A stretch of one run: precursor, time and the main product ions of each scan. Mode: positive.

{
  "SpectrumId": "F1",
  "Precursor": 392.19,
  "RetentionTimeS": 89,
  "peak_list": [[149.023, 999], [57.071, 137], [71.086, 114], [150.026, 101], [231.026, 51]]
}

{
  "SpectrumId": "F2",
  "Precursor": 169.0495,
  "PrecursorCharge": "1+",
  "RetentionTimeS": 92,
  "peak_list": [[141.054, 999], [111.044, 395], [169.049, 379], [109.029, 280], [93.034, 214], [126.031, 191], [125.060, 160], [65.039, 103], [134.920, 94], [151.039, 77], [81.034, 72], [110.037, 48], [61.011, 41], [142.058, 39], [155.034, 38], [79.022, 36], [154.026, 35], [64.065, 31]]
}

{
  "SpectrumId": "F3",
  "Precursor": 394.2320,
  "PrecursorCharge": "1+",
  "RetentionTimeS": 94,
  "peak_list": [[394.231, 999], [266.184, 276], [266.211, 12], [377.206, 9]]
}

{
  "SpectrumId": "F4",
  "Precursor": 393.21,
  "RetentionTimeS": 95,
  "peak_list": [[393.209, 999], [266.183, 218], [149.023, 102], [150.027, 53], [273.027, 19], [376.220, 15], [167.070, 14], [291.040, 11], [207.815, 9], [298.102, 8]]
}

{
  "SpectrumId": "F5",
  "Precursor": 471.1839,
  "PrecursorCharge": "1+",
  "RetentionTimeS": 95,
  "peak_list": [[471.183, 999], [234.086, 914], [259.078, 232], [441.172, 185], [185.042, 184], [277.104, 147], [113.021, 116], [235.091, 115], [203.052, 104], [440.164, 90], [95.010, 51], [112.013, 45], [83.011, 41], [227.176, 38], [202.045, 37], [84.019, 36], [219.061, 36], [201.037, 35]]
}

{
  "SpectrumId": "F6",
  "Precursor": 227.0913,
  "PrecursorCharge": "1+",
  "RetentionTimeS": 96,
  "peak_list": [[181.049, 999], [73.029, 416], [140.047, 415], [155.070, 348], [209.081, 139], [123.044, 90], [182.053, 65], [55.019, 43]]
}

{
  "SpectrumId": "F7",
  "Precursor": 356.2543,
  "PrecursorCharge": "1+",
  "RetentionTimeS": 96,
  "peak_list": [[114.091, 999], [208.133, 206], [227.175, 129], [85.065, 125], [131.118, 101], [113.060, 98], [96.081, 81], [190.123, 51], [244.202, 47]]
}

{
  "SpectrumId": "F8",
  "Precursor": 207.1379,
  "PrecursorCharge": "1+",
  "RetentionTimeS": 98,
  "peak_list": [[95.086, 999], [123.080, 811], [149.096, 378], [119.086, 262], [207.138, 257], [161.132, 240], [107.086, 193], [189.127, 192], [147.117, 152], [67.055, 144], [121.101, 142], [165.127, 126], [85.065, 121], [105.070, 96], [123.117, 85], [147.080, 61], [93.070, 59], [137.096, 57]]
}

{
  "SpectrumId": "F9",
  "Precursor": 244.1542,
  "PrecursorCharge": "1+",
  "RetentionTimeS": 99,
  "peak_list": [[114.091, 999], [85.065, 760], [113.060, 446], [132.102, 162], [64.014, 51], [115.095, 34]]
}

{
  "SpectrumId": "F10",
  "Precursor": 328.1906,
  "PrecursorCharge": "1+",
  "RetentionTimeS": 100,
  "peak_list": [[58.066, 999], [107.049, 390], [328.190, 340], [283.133, 295], [189.091, 133], [145.064, 72], [151.076, 67], [285.148, 55], [252.114, 49], [121.065, 45], [268.108, 35], [165.091, 34], [114.091, 32]]
}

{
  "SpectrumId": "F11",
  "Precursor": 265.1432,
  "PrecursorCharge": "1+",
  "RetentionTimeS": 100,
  "peak_list": [[175.075, 999], [135.080, 619], [119.086, 605], [187.112, 454], [159.116, 450], [165.091, 440], [159.080, 440], [175.112, 436], [95.050, 419], [105.070, 413], [121.065, 386], [147.080, 386], [201.127, 373], [111.044, 341], [161.096, 337], [93.070, 322], [173.132, 321], [109.065, 290]]
}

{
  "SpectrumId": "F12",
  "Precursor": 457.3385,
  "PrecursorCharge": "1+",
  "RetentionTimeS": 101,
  "peak_list": [[114.091, 999], [227.175, 465], [244.201, 176], [228.159, 171], [131.118, 153], [439.328, 147], [340.259, 124], [96.081, 108], [327.227, 89], [63.936, 88], [357.286, 87], [209.165, 84], [440.311, 76], [226.192, 57], [63.932, 48], [113.107, 47], [195.149, 46], [339.274, 38]]
}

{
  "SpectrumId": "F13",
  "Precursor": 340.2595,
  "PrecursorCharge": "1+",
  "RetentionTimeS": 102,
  "peak_list": [[209.165, 999], [96.081, 861], [114.091, 830], [340.259, 663], [227.175, 447], [63.956, 431], [113.107, 372], [322.250, 258], [240.962, 202], [69.070, 185], [61.011, 125], [297.977, 110], [226.894, 110], [324.945, 67], [226.191, 60], [97.065, 50], [296.950, 47], [268.954, 43]]
}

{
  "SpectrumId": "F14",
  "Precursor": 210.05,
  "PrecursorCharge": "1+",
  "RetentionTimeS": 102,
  "peak_list": [[210.048, 999], [149.023, 719], [163.039, 536], [194.021, 476], [181.049, 314], [153.054, 168], [135.044, 129], [150.026, 125], [107.049, 125], [164.042, 101], [195.024, 80], [177.018, 69], [182.053, 62], [165.055, 46], [203.939, 44], [166.026, 29], [64.905, 29], [186.927, 24]]
}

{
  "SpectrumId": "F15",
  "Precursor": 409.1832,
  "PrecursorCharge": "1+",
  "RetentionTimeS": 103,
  "peak_list": [[409.182, 999], [63.910, 470], [63.906, 111], [227.175, 50], [141.820, 34], [98.026, 32]]
}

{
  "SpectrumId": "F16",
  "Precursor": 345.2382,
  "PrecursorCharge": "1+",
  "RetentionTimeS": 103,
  "peak_list": [[114.091, 999], [228.159, 617], [327.227, 215], [132.102, 159], [245.186, 131], [227.175, 95], [96.081, 73], [229.163, 35], [55.055, 32]]
}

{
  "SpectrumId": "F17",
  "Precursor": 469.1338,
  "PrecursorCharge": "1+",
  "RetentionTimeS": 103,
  "peak_list": [[153.018, 999], [469.129, 378], [317.085, 236], [154.062, 210], [65.910, 126], [245.080, 81], [217.086, 58], [175.036, 56], [181.049, 46], [85.029, 44], [127.039, 44], [325.877, 42], [438.699, 39], [123.044, 38], [229.069, 36], [183.064, 35], [109.028, 35], [176.098, 34]]
}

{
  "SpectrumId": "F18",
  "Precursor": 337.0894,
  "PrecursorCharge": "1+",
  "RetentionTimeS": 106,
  "peak_list": [[337.089, 999], [185.042, 642], [175.036, 531], [225.886, 55], [235.806, 34], [75.056, 29], [109.980, 29]]
}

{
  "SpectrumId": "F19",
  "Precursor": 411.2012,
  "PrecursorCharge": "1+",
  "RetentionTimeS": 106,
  "peak_list": [[203.143, 999], [173.096, 112], [249.147, 103], [231.138, 85], [204.146, 70], [213.128, 60], [171.117, 50], [145.101, 49]]
}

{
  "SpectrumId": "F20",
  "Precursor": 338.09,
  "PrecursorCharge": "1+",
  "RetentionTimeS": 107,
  "peak_list": [[185.042, 999], [175.036, 889], [338.093, 536], [176.040, 131], [193.795, 88], [95.086, 84], [294.810, 79], [186.045, 76], [200.837, 72], [135.973, 72], [55.048, 64]]
}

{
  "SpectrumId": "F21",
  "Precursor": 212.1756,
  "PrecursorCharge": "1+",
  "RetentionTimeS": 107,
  "peak_list": [[60.056, 999], [212.175, 431], [107.086, 350], [126.103, 337], [93.070, 316], [144.113, 189], [69.070, 129], [109.101, 67], [177.091, 56], [79.055, 56], [95.086, 54], [135.117, 54], [81.070, 51], [97.065, 48], [194.165, 45], [84.056, 40], [88.076, 39], [119.060, 38]]
}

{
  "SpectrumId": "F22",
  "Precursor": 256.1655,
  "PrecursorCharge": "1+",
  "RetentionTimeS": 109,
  "peak_list": [[170.092, 999], [188.103, 571], [69.070, 198], [256.165, 169], [128.082, 153], [110.071, 48], [171.096, 43]]
}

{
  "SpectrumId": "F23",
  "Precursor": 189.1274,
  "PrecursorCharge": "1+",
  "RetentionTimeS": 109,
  "peak_list": [[131.086, 999], [147.117, 328], [189.127, 208], [147.080, 80], [170.092, 58], [132.089, 54], [119.086, 49], [145.101, 44], [171.117, 40], [105.070, 40], [161.096, 32], [91.055, 31]]
}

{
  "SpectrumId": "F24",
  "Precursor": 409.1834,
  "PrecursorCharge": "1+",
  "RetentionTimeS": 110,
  "peak_list": [[409.183, 999], [203.052, 22], [236.993, 13], [127.003, 11], [367.906, 11], [359.745, 11]]
}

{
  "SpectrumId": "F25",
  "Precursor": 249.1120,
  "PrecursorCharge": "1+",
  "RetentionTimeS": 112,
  "peak_list": [[249.112, 999], [159.080, 797], [187.075, 569], [204.078, 353], [131.086, 337], [189.091, 299], [161.096, 252], [231.101, 226], [129.070, 212], [171.080, 179], [157.065, 175], [216.078, 137], [199.075, 112], [143.085, 97], [141.070, 85], [145.064, 85], [173.060, 77], [203.070, 77]]
}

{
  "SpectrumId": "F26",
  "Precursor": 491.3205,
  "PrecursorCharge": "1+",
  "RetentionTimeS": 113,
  "peak_list": [[491.321, 999], [63.816, 102], [130.172, 6], [183.087, 5]]
}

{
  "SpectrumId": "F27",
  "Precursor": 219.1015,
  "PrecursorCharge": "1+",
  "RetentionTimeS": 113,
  "peak_list": [[189.091, 999], [174.068, 446], [219.102, 417], [201.091, 415], [159.080, 301], [131.086, 281], [157.065, 191], [141.070, 162], [169.064, 140], [186.067, 128], [129.070, 124], [175.075, 113], [192.962, 87], [190.095, 79], [158.073, 78], [134.956, 72], [170.072, 70], [191.107, 61]]
}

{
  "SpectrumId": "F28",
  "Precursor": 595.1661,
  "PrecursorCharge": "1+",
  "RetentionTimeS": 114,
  "peak_list": [[313.070, 999], [463.123, 997], [301.070, 575], [343.081, 317], [73.029, 189], [329.065, 131], [464.127, 126], [57.034, 124], [64.069, 88], [355.082, 84], [314.074, 82], [445.115, 77], [409.093, 72], [397.090, 70], [97.029, 67], [85.029, 61], [69.034, 55], [327.086, 50]]
}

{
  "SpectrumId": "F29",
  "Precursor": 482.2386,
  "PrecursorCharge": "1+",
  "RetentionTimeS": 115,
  "peak_list": [[193.086, 999], [211.096, 728], [167.070, 124], [177.054, 74], [165.091, 70], [194.089, 64], [212.100, 63], [133.064, 55], [105.070, 52], [179.070, 50], [149.060, 49], [151.075, 42], [209.080, 38], [153.018, 34], [137.060, 33], [181.086, 30]]
}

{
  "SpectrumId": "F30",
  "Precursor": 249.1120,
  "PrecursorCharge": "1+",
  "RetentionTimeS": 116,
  "peak_list": [[249.112, 999], [159.080, 798], [187.075, 573], [204.078, 378], [131.086, 358], [189.091, 315], [147.117, 260], [129.070, 212], [231.101, 210], [161.096, 205], [171.080, 155], [188.924, 153], [105.070, 148], [226.954, 141], [157.065, 140], [216.078, 137], [143.085, 135], [128.062, 73]]
}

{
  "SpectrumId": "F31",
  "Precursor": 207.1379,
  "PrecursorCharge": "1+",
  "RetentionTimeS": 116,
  "peak_list": [[95.086, 999], [123.080, 879], [85.029, 778], [123.117, 618], [207.138, 563], [149.096, 555], [119.086, 385], [189.127, 380], [161.133, 341], [147.117, 310], [184.969, 286], [107.086, 282], [121.101, 259], [64.026, 242], [109.101, 204], [93.070, 177], [105.070, 177], [85.065, 136]]
}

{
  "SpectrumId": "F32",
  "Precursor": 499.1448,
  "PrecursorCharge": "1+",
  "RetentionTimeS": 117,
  "peak_list": [[153.018, 999], [65.036, 163], [262.118, 140], [171.029, 120], [169.049, 59], [430.159, 54], [127.039, 47], [185.081, 46], [181.049, 45], [109.028, 42], [153.055, 37]]
}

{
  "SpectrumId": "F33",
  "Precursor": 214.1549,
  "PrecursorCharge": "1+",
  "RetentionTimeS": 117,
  "peak_list": [[168.149, 999], [100.087, 949], [69.070, 476], [146.092, 190], [128.082, 182], [58.066, 116], [214.155, 90], [114.091, 79], [84.081, 61], [60.056, 59], [128.118, 58], [169.153, 57], [88.076, 33], [196.145, 32], [61.040, 31]]
}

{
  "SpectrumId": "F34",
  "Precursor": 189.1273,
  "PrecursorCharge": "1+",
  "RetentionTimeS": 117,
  "peak_list": [[189.127, 999], [119.086, 271], [161.132, 264], [174.104, 224], [147.117, 205], [147.080, 166], [171.117, 165], [105.070, 106], [133.101, 100], [161.096, 91], [156.093, 82], [69.034, 80], [131.086, 76], [133.065, 42], [145.101, 39], [143.085, 33], [160.089, 33], [159.117, 30]]
}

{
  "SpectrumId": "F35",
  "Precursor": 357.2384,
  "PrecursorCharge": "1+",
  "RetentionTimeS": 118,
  "peak_list": [[114.091, 999], [228.159, 293], [85.065, 262], [208.133, 208], [113.060, 162], [132.102, 116], [96.081, 115], [190.122, 85], [245.186, 79], [227.176, 70], [115.095, 37], [207.150, 36], [69.070, 31]]
}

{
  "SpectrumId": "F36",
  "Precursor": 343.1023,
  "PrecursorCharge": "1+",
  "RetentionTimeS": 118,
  "peak_list": [[181.049, 999], [81.034, 118], [140.047, 106], [155.071, 70], [85.029, 60], [69.034, 52], [109.028, 51], [329.102, 48], [182.053, 37], [64.988, 37]]
}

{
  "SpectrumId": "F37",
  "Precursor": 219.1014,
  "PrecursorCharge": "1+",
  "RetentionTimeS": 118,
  "peak_list": [[189.091, 999], [174.067, 484], [201.091, 371], [219.101, 339], [159.080, 300], [131.085, 287], [157.065, 200], [141.070, 184], [129.070, 143], [169.064, 131], [186.067, 124], [175.075, 114], [190.094, 92], [188.083, 74], [158.073, 73], [191.107, 67], [192.962, 63], [170.073, 49]]
}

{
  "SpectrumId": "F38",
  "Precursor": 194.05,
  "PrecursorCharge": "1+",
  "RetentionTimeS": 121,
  "peak_list": [[194.053, 999], [133.028, 917], [178.026, 407], [165.055, 181], [137.060, 175], [134.032, 138], [149.060, 117], [179.029, 64], [177.055, 42], [166.058, 40], [145.028, 36], [133.065, 35], [161.060, 33], [105.070, 28]]
}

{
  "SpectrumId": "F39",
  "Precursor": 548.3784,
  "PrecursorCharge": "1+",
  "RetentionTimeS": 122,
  "peak_list": [[548.378, 999], [89.060, 55], [133.086, 8], [87.045, 7]]
}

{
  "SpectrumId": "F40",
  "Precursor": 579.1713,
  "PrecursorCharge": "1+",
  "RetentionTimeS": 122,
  "peak_list": [[297.075, 999], [447.128, 952], [285.076, 539], [327.086, 261], [73.029, 215], [57.034, 116], [448.133, 110], [313.071, 109], [298.079, 77], [381.095, 72], [97.029, 71], [429.119, 67], [339.087, 63], [85.029, 56], [323.092, 45], [69.034, 43], [411.107, 42], [311.091, 40]]
}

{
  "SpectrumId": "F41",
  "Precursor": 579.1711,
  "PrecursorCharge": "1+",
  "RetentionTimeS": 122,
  "peak_list": [[297.076, 999], [447.128, 922], [285.075, 565], [448.132, 391], [298.079, 315], [73.029, 249], [327.086, 245], [286.079, 166], [57.034, 118], [313.071, 113], [97.029, 89], [85.029, 87], [328.090, 82], [381.098, 77], [69.034, 70], [339.086, 62], [429.119, 61], [311.091, 54]]
}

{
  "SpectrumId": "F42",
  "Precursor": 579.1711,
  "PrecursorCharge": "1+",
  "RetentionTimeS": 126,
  "peak_list": [[447.128, 999], [297.075, 761], [285.075, 451], [327.087, 231], [73.029, 138], [448.133, 123], [313.071, 99], [85.029, 96], [57.034, 76], [560.346, 53], [339.087, 41], [298.077, 39], [381.096, 39], [97.029, 37], [429.117, 37], [411.106, 34], [69.034, 34]]
}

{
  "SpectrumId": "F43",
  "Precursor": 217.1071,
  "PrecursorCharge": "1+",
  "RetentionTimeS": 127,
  "peak_list": [[155.070, 999], [111.044, 673], [173.081, 395], [217.107, 210], [83.050, 174], [101.060, 140], [55.055, 94], [89.060, 79], [127.075, 79], [129.055, 70], [156.074, 56], [87.044, 56], [157.011, 47], [89.024, 47], [85.065, 46], [83.086, 30]]
}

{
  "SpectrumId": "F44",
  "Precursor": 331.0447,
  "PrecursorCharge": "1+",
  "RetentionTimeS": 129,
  "peak_list": [[299.018, 999], [331.045, 550], [316.021, 492], [271.023, 159], [300.022, 105], [317.024, 37]]
}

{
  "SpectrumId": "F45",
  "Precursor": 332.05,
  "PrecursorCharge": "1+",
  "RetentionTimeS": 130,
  "peak_list": [[299.018, 999], [316.021, 514], [300.022, 369], [332.048, 199], [317.025, 192], [271.023, 173], [272.027, 39], [300.995, 31], [253.013, 30]]
}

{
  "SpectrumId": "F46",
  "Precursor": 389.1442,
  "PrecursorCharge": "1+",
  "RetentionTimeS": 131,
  "peak_list": [[109.029, 999], [185.081, 888], [81.034, 630], [127.039, 629], [153.055, 504], [69.034, 483], [85.029, 443], [170.057, 390], [97.029, 319], [187.060, 311], [99.044, 222], [53.039, 137], [209.080, 132], [275.090, 126], [169.049, 124], [154.062, 114], [178.062, 113], [236.068, 109]]
}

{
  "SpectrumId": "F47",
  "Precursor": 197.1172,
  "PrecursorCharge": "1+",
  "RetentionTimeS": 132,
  "peak_list": [[113.060, 999], [137.096, 553], [197.117, 338], [83.050, 325], [179.106, 278], [109.101, 232], [107.086, 229], [69.034, 207], [133.101, 198], [71.050, 190], [151.039, 163], [109.065, 161], [151.112, 137], [95.050, 119], [141.055, 106], [161.096, 90], [97.065, 69], [123.117, 59]]
}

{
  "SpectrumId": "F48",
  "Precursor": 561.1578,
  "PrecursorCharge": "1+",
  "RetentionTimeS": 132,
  "peak_list": [[561.157, 999], [64.077, 194], [64.073, 31], [305.064, 19], [545.129, 16], [76.965, 14], [223.268, 14], [161.146, 14]]
}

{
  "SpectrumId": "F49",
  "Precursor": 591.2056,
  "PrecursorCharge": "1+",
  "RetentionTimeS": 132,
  "peak_list": [[591.204, 999], [190.023, 720], [573.362, 573], [335.074, 379], [409.112, 85], [353.084, 82], [204.076, 74], [574.365, 72], [307.079, 71], [351.071, 65], [64.990, 50], [393.117, 29], [317.064, 26], [279.119, 26], [151.039, 24], [146.034, 23]]
}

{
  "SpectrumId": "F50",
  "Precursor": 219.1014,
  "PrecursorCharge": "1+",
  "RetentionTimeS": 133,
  "peak_list": [[189.091, 999], [219.101, 458], [174.067, 448], [201.091, 370], [159.080, 308], [131.085, 282], [175.075, 177], [157.065, 152], [141.070, 148], [129.070, 131], [169.064, 128], [190.094, 109], [186.067, 107], [192.962, 82], [158.072, 70], [191.106, 65], [159.116, 61], [170.072, 52]]
}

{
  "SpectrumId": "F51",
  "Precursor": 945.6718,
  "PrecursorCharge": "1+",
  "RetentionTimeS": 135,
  "peak_list": [[945.672, 999], [588.410, 12], [606.419, 6], [832.591, 6], [701.502, 6]]
}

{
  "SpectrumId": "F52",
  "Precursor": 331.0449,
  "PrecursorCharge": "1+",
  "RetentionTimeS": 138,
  "peak_list": [[299.019, 999], [331.045, 540], [316.021, 513], [271.024, 135], [300.023, 98], [114.092, 44], [317.025, 32]]
}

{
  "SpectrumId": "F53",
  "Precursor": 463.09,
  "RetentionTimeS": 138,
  "peak_list": [[331.045, 999], [299.019, 331], [332.048, 106], [316.021, 101], [114.092, 49], [300.023, 36]]
}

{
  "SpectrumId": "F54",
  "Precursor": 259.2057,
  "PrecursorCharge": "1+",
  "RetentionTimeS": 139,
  "peak_list": [[241.195, 999], [259.206, 594], [185.133, 487], [95.086, 418], [175.148, 338], [159.117, 314], [149.133, 314], [147.117, 302], [93.070, 268], [107.086, 258], [109.102, 251], [81.070, 243], [119.086, 227], [121.102, 225], [135.117, 224], [199.148, 221], [173.133, 217], [105.070, 216]]
}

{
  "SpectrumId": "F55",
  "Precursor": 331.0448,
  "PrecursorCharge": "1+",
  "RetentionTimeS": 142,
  "peak_list": [[299.018, 999], [331.044, 563], [316.021, 532], [271.024, 156], [300.023, 96]]
}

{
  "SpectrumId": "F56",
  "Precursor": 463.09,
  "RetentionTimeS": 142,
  "peak_list": [[331.045, 999], [299.018, 330], [114.091, 255], [316.021, 111], [332.048, 102], [209.165, 37], [300.023, 36], [228.160, 35], [301.071, 30]]
}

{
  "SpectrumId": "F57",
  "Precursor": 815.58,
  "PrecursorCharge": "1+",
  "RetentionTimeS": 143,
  "peak_list": [[814.577, 999], [815.580, 959]]
}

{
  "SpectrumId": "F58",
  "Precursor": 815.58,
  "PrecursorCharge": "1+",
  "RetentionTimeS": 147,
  "peak_list": [[815.581, 999], [64.053, 45], [64.049, 37], [64.056, 9], [451.410, 7], [394.009, 7]]
}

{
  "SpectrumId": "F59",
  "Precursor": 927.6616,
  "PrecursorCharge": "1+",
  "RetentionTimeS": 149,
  "peak_list": [[927.661, 999]]
}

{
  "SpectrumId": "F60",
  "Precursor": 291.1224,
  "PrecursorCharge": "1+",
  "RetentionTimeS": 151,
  "peak_list": [[249.112, 999], [231.101, 757], [291.122, 346], [187.075, 280], [216.078, 235], [159.080, 221], [170.072, 162], [189.091, 114], [204.078, 105], [171.080, 105], [198.068, 95], [199.075, 89], [250.116, 79], [131.086, 67], [161.096, 65], [232.105, 55], [143.086, 54], [221.117, 53]]
}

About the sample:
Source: Euphorbiaceae
Mass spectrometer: Q-Exactive Plus
Preparation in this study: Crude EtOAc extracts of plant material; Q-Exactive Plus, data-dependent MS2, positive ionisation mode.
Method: Q-Exactive Plus, ddMS2, positive mode
Material: plant crude extract
Extract: ethyl acetate
Setting: New Caledonia
Title: New Caledonian Euphorbiaceae part1
